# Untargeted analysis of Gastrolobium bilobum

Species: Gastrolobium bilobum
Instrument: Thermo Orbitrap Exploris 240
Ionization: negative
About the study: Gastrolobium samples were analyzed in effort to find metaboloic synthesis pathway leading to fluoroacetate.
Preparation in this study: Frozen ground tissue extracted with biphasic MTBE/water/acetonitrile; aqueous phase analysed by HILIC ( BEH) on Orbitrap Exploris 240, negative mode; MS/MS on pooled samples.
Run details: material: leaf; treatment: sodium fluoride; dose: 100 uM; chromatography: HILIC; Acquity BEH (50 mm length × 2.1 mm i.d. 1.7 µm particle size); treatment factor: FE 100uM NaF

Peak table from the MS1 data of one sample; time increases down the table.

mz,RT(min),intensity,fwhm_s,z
126.988,0.45,7.1e4,1,-
263.917,0.46,1.3e5,6,-
232.858,0.46,1.2e5,1,-
212.979,0.46,8.8e4,2,-
180.888,0.46,6.5e4,1,-
337.879,0.46,3.2e5,6,-
373.808,0.46,1.2e5,3,-
197.907,0.46,1.2e5,6,-
163.918,0.46,9.5e4,4,-
352.992,0.46,8.5e4,2,-
273.096,0.46,1.3e5,1,-
397.155,0.46,9.3e4,2,-
184.032,0.46,9.2e4,1,-
233.879,0.46,1.9e5,5,-
169.021,0.46,1.5e5,7,-
60.475,0.46,9.6e4,1,-
234.832,0.46,8.9e4,1,-
187.061,0.46,8.0e4,1,-
99.926,0.46,7.2e4,1,-
326.110,0.47,1.2e5,1,-
148.970,0.47,1.1e5,4,-
368.966,0.47,1.0e5,6,-
280.061,0.47,1.2e5,2,-
191.056,0.47,1.1e5,5,-
161.885,0.47,1.5e5,5,-
237.886,0.47,9.8e4,2,-
402.838,0.47,9.1e4,4,-
231.883,0.47,8.8e4,7,-
338.885,0.47,8.4e4,1,-
273.883,0.47,4.2e5,6,-
237.036,0.47,1.1e5,2,-
284.901,0.47,1.0e5,2,-
344.979,0.47,7.6e4,1,-
159.919,0.48,2.9e5,6,-
351.861,0.48,7.2e4,3,-
269.906,0.48,3.4e5,5,-
431.192,0.48,3.0e5,2,-
212.911,0.48,1.0e5,5,-
334.884,0.48,2.7e5,6,-
62.000,0.48,1.5e5,2,-
204.932,0.48,1.3e5,7,-
399.830,0.48,1.1e5,6,-
174.041,0.48,8.7e4,2,-
126.988,0.48,5.7e4,1,-
299.892,0.48,3.9e5,3,-
129.056,0.48,1.2e5,3,-
365.849,0.48,9.9e4,5,-
306.058,0.48,9.2e4,3,-
227.058,0.49,1.8e5,1,-
280.908,0.49,7.8e4,2,-
228.981,0.49,7.6e4,1,-
50.022,0.49,7.4e4,1,-
278.068,0.49,2.0e5,2,-
261.875,0.49,2.2e5,5,-
392.156,0.49,1.2e5,1,-
250.899,0.49,8.2e4,2,-
433.208,0.49,1.7e5,2,-
279.928,0.49,1.3e5,4,-
294.042,0.49,1.2e5,2,-
435.188,0.49,1.1e5,1,-
290.908,0.49,9.5e4,2,-
256.086,0.49,8.8e4,1,-
228.905,0.49,5.6e4,1,-
227.054,0.50,1.6e5,4,-
163.897,0.50,1.1e5,5,-
225.870,0.50,7.5e4,3,-
234.832,0.50,6.8e4,1,-
227.060,0.50,1.6e5,2,-
316.931,0.50,1.6e5,6,-
184.032,0.50,9.0e4,3,-
211.921,0.50,8.3e4,2,-
194.906,0.50,2.8e5,7,-
115.921,0.50,2.5e5,6,-
394.172,0.50,1.1e5,3,-
66.010,0.50,9.7e4,2,-
237.886,0.50,8.7e4,2,-
333.900,0.50,8.2e4,2,-
201.077,0.50,6.1e4,3,-
147.963,0.50,6.0e4,1,-
207.906,0.50,1.8e5,5,-
287.089,0.50,1.4e5,3,-
332.884,0.50,8.3e4,4,-
283.989,0.50,7.6e4,1,-
432.188,0.51,1.7e5,2,-
252.916,0.51,7.3e4,2,-
246.927,0.51,1.1e5,5,-
171.947,0.51,9.5e4,2,-
200.020,0.51,9.4e4,2,-
135.895,0.51,7.9e4,2,-
163.929,0.51,5.9e4,6,-
274.873,0.51,5.5e4,1,-
183.037,0.51,6.9e5,8,-
309.860,0.51,5.6e5,7,-
103.921,0.51,1.4e5,2,-
201.906,0.51,8.3e4,4,-
134.895,0.51,5.2e5,7,-
288.911,0.51,2.2e5,7,-
363.120,0.51,1.6e5,2,-
68.002,0.51,1.6e5,2,-
332.895,0.51,1.6e5,3,-
